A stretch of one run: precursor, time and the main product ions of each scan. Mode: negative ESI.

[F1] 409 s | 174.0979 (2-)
156.0745(1.000);174.0982(0.722);75.0116(0.272);98.0775(0.035);183.9528(0.029);121.0060(0.027);82.6133(0.024)

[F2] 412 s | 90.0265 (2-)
90.0265(1.000);62.6781(0.083);50.9117(0.083);65.4934(0.069)

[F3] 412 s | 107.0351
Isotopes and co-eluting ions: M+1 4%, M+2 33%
65.0133(1.000);107.0353(0.862);66.0085(0.067);86.1662(0.029);100.5653(0.029);64.1622(0.027);86.7184(0.026)

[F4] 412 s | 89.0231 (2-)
89.0232(1.000);71.0126(0.053);87.0076(0.033);60.0592(0.008);96.2222(0.007)

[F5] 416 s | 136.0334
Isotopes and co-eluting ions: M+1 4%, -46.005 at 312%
136.0346(1.000);93.0275(0.942);92.0242(0.324);93.0211(0.225);66.0165(0.120);65.0132(0.086);66.0085(0.027);83.8844(0.026)

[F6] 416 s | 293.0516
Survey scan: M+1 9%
135.0301(1.000);92.0243(0.250);65.0133(0.036);293.0511(0.027)

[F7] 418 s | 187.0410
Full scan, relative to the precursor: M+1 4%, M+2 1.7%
187.0412(1.000);115.0197(0.365);71.0127(0.023)

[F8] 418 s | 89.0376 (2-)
71.0125(1.000);87.0077(0.628);71.0088(0.189);51.3081(0.174);92.8427(0.156)

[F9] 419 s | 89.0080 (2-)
71.0125(1.000);87.0076(0.605);75.3836(0.212);103.8067(0.206);93.8739(0.189)

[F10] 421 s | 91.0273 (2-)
74.9896(1.000);93.0001(0.497);91.0277(0.214);59.0126(0.164);59.9661(0.132);75.9612(0.048);84.7657(0.028);88.3885(0.026);52.1960(0.025)

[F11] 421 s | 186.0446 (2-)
186.0448(1.000);114.0233(0.371);71.0127(0.016);133.8875(0.014);88.3866(0.012);121.0514(0.012);78.2958(0.011);65.2492(0.011);144.2336(0.011);134.6583(0.011);183.1792(0.010)

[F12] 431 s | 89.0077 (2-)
71.0126(1.000);87.0073(0.691);79.0598(0.328);69.1462(0.270);61.7264(0.262)

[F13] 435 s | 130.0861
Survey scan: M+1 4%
130.0862(1.000);54.4471(0.036);51.1005(0.034);67.6602(0.034);73.2776(0.029);74.4004(0.026)

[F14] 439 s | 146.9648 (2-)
61.9871(1.000);127.3728(0.022);60.7091(0.021)

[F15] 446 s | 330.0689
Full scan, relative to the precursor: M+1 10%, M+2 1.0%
61.9871(1.000)

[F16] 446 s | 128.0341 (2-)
128.0343(1.000);88.5018(0.062);107.1477(0.055);71.5199(0.055);101.1123(0.050);89.3306(0.049)

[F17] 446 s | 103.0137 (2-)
59.0240(1.000);60.2032(0.261);124.7222(0.261);62.4435(0.259);108.3653(0.255);92.8608(0.254);80.8440(0.249);56.5792(0.246);54.6026(0.244);78.4153(0.242);81.5893(0.241);61.9210(0.240);50.9079(0.240);108.3957(0.240);105.0953(0.238);94.7518(0.238);100.9899(0.238);69.5875(0.236);124.8780(0.235);59.5930(0.233);60.8395(0.232);74.2008(0.232);59.9008(0.232);96.7404(0.232);80.4316(0.231);72.9966(0.231);58.8022(0.230);98.3286(0.229)

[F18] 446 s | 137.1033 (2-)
137.1034(1.000);62.6554(0.069);124.9701(0.068);147.0918(0.065);77.2480(0.061);62.8791(0.060);91.6015(0.057)

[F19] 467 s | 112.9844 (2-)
68.9946(1.000);57.6154(0.051);123.2560(0.049);65.2268(0.048);85.4209(0.047);58.9030(0.047);60.4161(0.045);85.8188(0.044)

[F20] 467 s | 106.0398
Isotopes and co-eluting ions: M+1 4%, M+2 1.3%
106.0400(1.000);64.0181(0.223);65.0134(0.210);80.9246(0.087);90.0651(0.085);103.0268(0.082)

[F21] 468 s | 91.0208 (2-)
74.9896(1.000);93.0002(0.490);59.9661(0.151);91.0209(0.106);75.9608(0.059);88.3868(0.029);72.3650(0.024);59.9689(0.024);56.5681(0.023)

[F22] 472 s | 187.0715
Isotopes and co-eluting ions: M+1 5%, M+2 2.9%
145.0608(1.000);127.0503(0.977);187.0720(0.916);125.0711(0.850);58.0286(0.709);169.0609(0.447);128.0343(0.180);143.0820(0.154);152.8361(0.073);97.0523(0.063);55.9791(0.057)

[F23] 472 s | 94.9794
76.9688(1.000);94.9795(0.270)

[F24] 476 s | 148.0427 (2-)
79.1099(1.000);76.5462(0.980)

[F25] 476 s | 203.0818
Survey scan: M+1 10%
203.0818(1.000);116.0494(0.765);159.0919(0.271);72.0080(0.201);74.0235(0.197);142.0650(0.189);186.0553(0.052);173.0558(0.048);87.0554(0.041);81.9471(0.024);69.0024(0.021);74.1058(0.020)

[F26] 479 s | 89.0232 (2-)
89.0233(1.000);50.5817(0.034);62.6778(0.032);57.1813(0.029);73.7185(0.028);68.0256(0.028);107.0353(0.027);56.5662(0.027);78.4701(0.025)

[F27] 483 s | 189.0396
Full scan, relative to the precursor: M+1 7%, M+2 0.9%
129.0182(1.000);189.0397(0.301);174.0161(0.236);99.0076(0.166);68.9970(0.038);86.0000(0.027);113.9946(0.022);58.0049(0.021);71.0124(0.020)

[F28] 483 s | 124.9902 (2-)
124.9903(1.000);79.9562(0.853);94.9797(0.409);106.9796(0.104);133.8810(0.021);88.3861(0.020);68.3634(0.019)

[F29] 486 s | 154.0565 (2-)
154.0573(1.000);166.0732(0.825);137.4707(0.796);78.2654(0.791);136.8521(0.776);105.0502(0.764);100.5638(0.748);157.1317(0.712);69.8360(0.707);88.3920(0.693);136.4785(0.667);68.0577(0.659);76.4386(0.650);108.1290(0.646);66.6794(0.630);95.1512(0.612)

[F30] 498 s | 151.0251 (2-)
151.0252(1.000);108.0192(0.326);126.0297(0.021);52.0397(0.009)

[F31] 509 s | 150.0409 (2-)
133.0145(1.000);150.0412(0.550);66.0086(0.203);107.0351(0.080);126.0298(0.072);108.0189(0.071);78.0083(0.030)

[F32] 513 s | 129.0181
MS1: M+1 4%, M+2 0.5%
67.0177(1.000);98.7714(0.836);107.9552(0.815);96.0241(0.763)

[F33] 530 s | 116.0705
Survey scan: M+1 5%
116.0705(1.000);86.5957(0.162);50.3853(0.131);97.3569(0.127)

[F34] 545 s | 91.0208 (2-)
74.9896(1.000);93.0002(0.516);59.9661(0.113);91.0209(0.095);75.9611(0.039);84.4524(0.027);50.1821(0.025);82.8224(0.023);54.0538(0.023)

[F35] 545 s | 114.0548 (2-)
114.0548(1.000);90.8537(0.045);100.5656(0.043)

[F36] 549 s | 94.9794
76.9688(1.000);94.9794(0.234)

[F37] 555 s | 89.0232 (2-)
89.0233(1.000);63.0370(0.051);107.1939(0.048)

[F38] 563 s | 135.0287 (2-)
75.0076(1.000);135.0288(0.366);72.9919(0.112);59.0125(0.070);117.0184(0.052);51.3086(0.051);71.0127(0.049);65.2027(0.042);50.3147(0.040);79.9264(0.038);86.7488(0.037);92.0245(0.036);55.0208(0.034);88.3874(0.033);116.9596(0.031)

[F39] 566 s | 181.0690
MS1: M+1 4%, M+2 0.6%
181.0694(1.000);164.0425(0.619);120.0524(0.189);72.0080(0.124);94.0364(0.086);93.0335(0.064);119.0493(0.041);73.0112(0.037);135.0635(0.018)

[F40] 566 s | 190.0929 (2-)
190.0931(1.000);172.0694(0.613);127.0761(0.222);99.0534(0.171);75.0116(0.144);77.0276(0.033);100.5631(0.030);133.8790(0.025);77.9055(0.025);99.7637(0.024);60.7940(0.023);59.7755(0.023);73.5869(0.023);62.8417(0.022);68.1396(0.021)

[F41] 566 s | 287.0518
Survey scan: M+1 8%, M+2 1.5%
111.0189(1.000);213.7549(0.078);287.0523(0.021)

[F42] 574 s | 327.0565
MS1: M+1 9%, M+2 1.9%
135.0288(1.000);213.0959(0.235);75.0076(0.130);72.9919(0.027);133.8856(0.026);117.0183(0.023);133.0609(0.022);279.3505(0.022);68.8810(0.022);59.0124(0.022)

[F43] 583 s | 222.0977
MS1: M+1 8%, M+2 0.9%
60.9919(1.000);101.0234(0.841);73.0283(0.336);215.2674(0.302);215.2413(0.193);57.0335(0.146);83.0128(0.094);133.8885(0.075);59.9844(0.075);127.9319(0.067);107.9473(0.056)

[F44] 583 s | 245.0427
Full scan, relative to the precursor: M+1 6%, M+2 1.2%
245.0430(1.000);78.9579(0.816);152.9950(0.608);171.0054(0.183);96.9684(0.046);226.2707(0.025);192.8015(0.021);206.0567(0.019)

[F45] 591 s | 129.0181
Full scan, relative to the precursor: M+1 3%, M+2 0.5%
75.2496(1.000);63.1799(0.927);57.0335(0.783);73.7400(0.765)

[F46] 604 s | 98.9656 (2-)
71.0127(1.000);60.9920(0.862);82.8997(0.380);88.7003(0.367);115.4406(0.356)

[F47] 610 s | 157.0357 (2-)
97.0032(1.000);114.0298(0.701);157.0362(0.166);71.0240(0.121);140.0100(0.090);59.0240(0.089);100.5638(0.059);60.9029(0.046);86.3037(0.042);92.8795(0.042);149.3470(0.039);60.4963(0.038)

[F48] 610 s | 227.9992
174.0118(1.000);113.9902(0.601);100.0112(0.571);112.0111(0.551);130.0219(0.436);99.0077(0.409);112.9873(0.282);173.0083(0.279);111.0078(0.237);227.9992(0.220);190.0347(0.204);142.9972(0.200);86.0315(0.199);72.0159(0.192);192.0217(0.180);58.0369(0.160);129.0182(0.122);176.9802(0.120);56.0641(0.111)

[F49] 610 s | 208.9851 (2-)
142.9977(1.000);173.0081(0.312);215.6823(0.255);112.9868(0.203);215.6567(0.153);226.2703(0.074);186.9960(0.069);87.0079(0.067);78.2922(0.064);72.9921(0.063);80.3400(0.062);51.9877(0.062);65.3427(0.059);59.1211(0.059);164.4726(0.053);56.6784(0.052)

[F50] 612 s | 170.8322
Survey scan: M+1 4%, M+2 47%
170.8324(1.000);55.7466(0.020);54.1050(0.019);128.4182(0.017)

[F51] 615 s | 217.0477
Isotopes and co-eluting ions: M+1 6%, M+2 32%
181.0716(1.000);69.2419(0.169);95.6756(0.159);217.0469(0.159);134.9666(0.146);62.6791(0.140);55.8060(0.133);60.7177(0.122)

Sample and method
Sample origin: Mus musculus
Instrument: Thermo Q Exactive HF hybrid Orbitrap
Health: hyperglycemia-associated retinopathy (phase I ROP model)
Treatment: streptozotocin 50 mg/kg/day i.p. P1-P9
Strain: C57BL/6J
Time: postnatal day 10
Material: Retina
Extract: 80% methanol
Method: HILIC; SeQuant ZIC-pHILIC (150 x 2.1mm, 5um)
Dataset: Postnatal hyperglycemia alters amino acid profile in retinas
